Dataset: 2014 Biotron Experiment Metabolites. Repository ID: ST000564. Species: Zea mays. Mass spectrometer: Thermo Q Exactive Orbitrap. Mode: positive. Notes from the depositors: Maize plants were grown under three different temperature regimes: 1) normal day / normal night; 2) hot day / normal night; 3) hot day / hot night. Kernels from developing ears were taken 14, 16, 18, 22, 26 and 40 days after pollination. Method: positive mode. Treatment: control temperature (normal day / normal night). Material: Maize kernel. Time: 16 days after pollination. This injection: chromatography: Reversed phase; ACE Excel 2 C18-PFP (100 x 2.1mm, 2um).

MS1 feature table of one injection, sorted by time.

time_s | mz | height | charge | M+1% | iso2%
5 | 276.8963 | 6.1e5 | - | - | -
5 | 138.4958 | 5.8e5 | - | - | -
5 | 167.9986 | 3.6e5 | - | - | -
5 | 143.0398 | 3.5e5 | - | - | -
5 | 227.9827 | 2.3e5 | - | - | -
5 | 96.0450 | 2.1e5 | - | - | -
5 | 104.0712 | 2.1e5 | - | - | -
5 | 197.9923 | 1.7e5 | - | - | -
5 | 125.5297 | 1.7e5 | - | - | -
5 | 128.9511 | 1.4e5 | - | - | -
5 | 86.0608 | 5.6e5 | - | - | -
5 | 91.0281 | 5.4e5 | - | - | -
5 | 172.9772 | 4.7e5 | - | - | -
5 | 190.9931 | 3.4e5 | - | - | -
5 | 164.9944 | 3.0e5 | - | - | -
5 | 108.0450 | 2.5e5 | - | - | -
5 | 156.9662 | 2.4e5 | - | - | -
5 | 152.4781 | 1.6e5 | - | - | -
5 | 128.0466 | 1.2e5 | - | - | -
5 | 236.9564 | 1.1e5 | - | - | -
5 | 94.5464 | 9.1e4 | - | - | -
5 | 295.8971 | 8.8e4 | - | - | -
5 | 125.0462 | 8.3e4 | - | - | -
5 | 106.0295 | 7.5e4 | - | - | -
6 | 165.9829 | 4.2e5 | - | - | -
6 | 178.9908 | 4.0e5 | - | - | -
6 | 173.0301 | 3.6e5 | - | - | -
6 | 218.9845 | 2.3e5 | - | - | -
6 | 108.0236 | 2.1e5 | - | - | -
6 | 72.0453 | 2.1e5 | - | - | -
6 | 128.1073 | 1.3e5 | - | - | -
6 | 162.0021 | 1.2e5 | - | - | -
6 | 123.0447 | 1.1e5 | - | - | -
6 | 124.0765 | 1.1e5 | - | - | -
6 | 138.4802 | 1.1e5 | - | - | -
6 | 266.9376 | 1.1e5 | - | - | -
6 | 88.1129 | 1.1e5 | - | - | -
6 | 83.0499 | 1.1e5 | - | - | -
6 | 193.9894 | 1.1e5 | - | - | -
6 | 120.0559 | 1.0e5 | - | - | -
